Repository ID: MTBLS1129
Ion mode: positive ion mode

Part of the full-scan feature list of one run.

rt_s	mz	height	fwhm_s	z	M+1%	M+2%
97	272.933	4.4e3	5	-	-	-
98	279.092	5.9e3	16	-	-	-
98	236.999	3.8e3	8	-	-	-
98	195.964	5.1e3	10	-	-	-
100	173.079	1.6e4	5	-	-	-
100	129.980	4.7e3	3	-	-	-
101	357.081	3.8e3	4	-	-	-
101	185.560	3.7e3	22	-	-	-
101	218.977	4.3e3	12	-	-	-
102	159.969	9.4e3	53	-	-	-
102	257.979	6.8e3	19	-	-	-
102	290.086	5.6e3	6	-	-	-
102	158.962	6.7e3	11	-	-	-
102	306.062	4.2e3	5	-	-	-
103	195.963	4.8e3	13	-	-	-
103	160.987	1.5e4	51	-	-	-
103	290.945	8.4e3	42	-	-	-
103	220.023	7.2e3	7	-	-	-
103	126.991	4.2e3	8	-	-	-
104	118.122	9.5e3	44	-	-	-
104	79.019	7.3e3	51	-	-	-
104	273.955	1.3e4	51	-	-	-
104	145.003	4.0e3	11	-	-	-
105	128.019	2.2e4	52	-	-	-
105	187.056	6.2e3	50	-	-	-
105	162.007	4.3e3	51	-	-	-
106	203.034	9.7e3	50	-	-	-
106	112.050	6.2e3	3	-	-	-
106	334.026	4.7e3	4	-	-	-
106	291.051	1.3e4	3	-	-	-
106	159.028	8.0e3	3	-	-	-
106	202.013	4.1e3	13	-	-	-
106	293.073	7.4e3	4	-	-	-
106	218.974	4.2e3	7	-	-	-
107	137.046	2.8e4	4	-	-	-
107	275.077	2.0e4	3	-	-	-
107	134.117	1.3e4	7	-	-	-
107	185.023	6.0e3	11	-	-	-
109	231.907	4.8e3	6	-	-	-
109	297.108	6.3e3	3	-	-	-
110	246.206	4.1e3	3	-	-	-
110	136.076	2.7e4	3	-	-	-
110	174.054	2.0e4	3	1	10	-
110	94.066	1.3e4	3	-	-	-
110	120.045	8.5e3	3	-	-	-
110	150.054	6.8e3	3	-	-	-
110	293.044	6.8e3	3	-	-	-
110	163.086	4.9e3	3	-	-	-
110	231.073	4.9e3	3	-	-	-
110	117.057	5.8e3	3	-	-	-
111	167.013	8.1e3	51	-	-	-
111	139.018	6.7e3	51	-	-	-
111	184.003	5.6e3	52	-	-	-
111	321.109	4.0e3	2	-	-	-
111	70.013	4.4e3	52	-	-	-
112	97.992	2.9e4	52	-	-	-
112	497.181	4.1e3	4	1	20	-
112	383.010	5.2e3	2	-	-	-
112	236.999	3.9e3	9	-	-	-
112	374.010	3.7e3	2	-	-	-
112	355.039	2.9e4	2	2	24	-
112	327.063	2.5e4	2	2	21	-
112	653.110	2.4e4	2	1	19	-
112	136.063	1.9e4	1	-	-	-
112	334.520	1.4e4	2	-	-	-
112	668.028	1.1e4	2	-	-	-
112	278.071	1.0e4	1	-	-	-
112	338.051	9.6e3	2	-	-	-
112	388.009	9.0e3	2	-	-	-
112	263.354	7.0e3	2	-	-	-
112	397.013	6.9e3	2	-	-	-
112	330.058	6.2e3	2	-	-	-
112	652.061	4.9e3	2	-	-	-
112	347.048	4.8e3	3	2	31	-
113	413.202	9.7e3	3	1	22	-
113	324.057	5.8e3	2	-	-	-
113	615.206	4.1e3	3	-	-	-
113	124.086	3.8e3	5	-	-	-
113	420.080	3.8e3	3	-	-	-
113	405.513	3.7e3	2	-	-	-
113	153.041	2.6e4	2	-	-	-
113	307.064	1.3e4	2	1	14	-
113	556.001	1.0e4	2	-	-	-
113	335.057	9.1e3	2	-	-	-
113	518.055	8.4e3	2	1	19	-
113	397.255	6.6e3	2	-	-	-
113	363.035	6.0e3	2	-	-	-
113	464.079	4.6e3	3	-	-	-
113	405.011	4.3e3	2	-	-	-
113	310.176	2.2e4	7	1	17	-
113	659.234	2.2e4	3	1	23	-
113	821.285	1.0e4	4	1	31	11
114	479.580	1.6e4	2	2	39	-
114	498.554	1.0e4	2	2	46	-
114	707.051	1.0e4	2	1	32	-
114	284.157	5.5e3	2	-	-	-
114	263.071	8.4e3	4	-	-	-
114	487.580	5.0e3	3	-	-	-
114	506.546	3.8e3	2	2	55	-
114	93.070	2.5e4	3	1	9	-
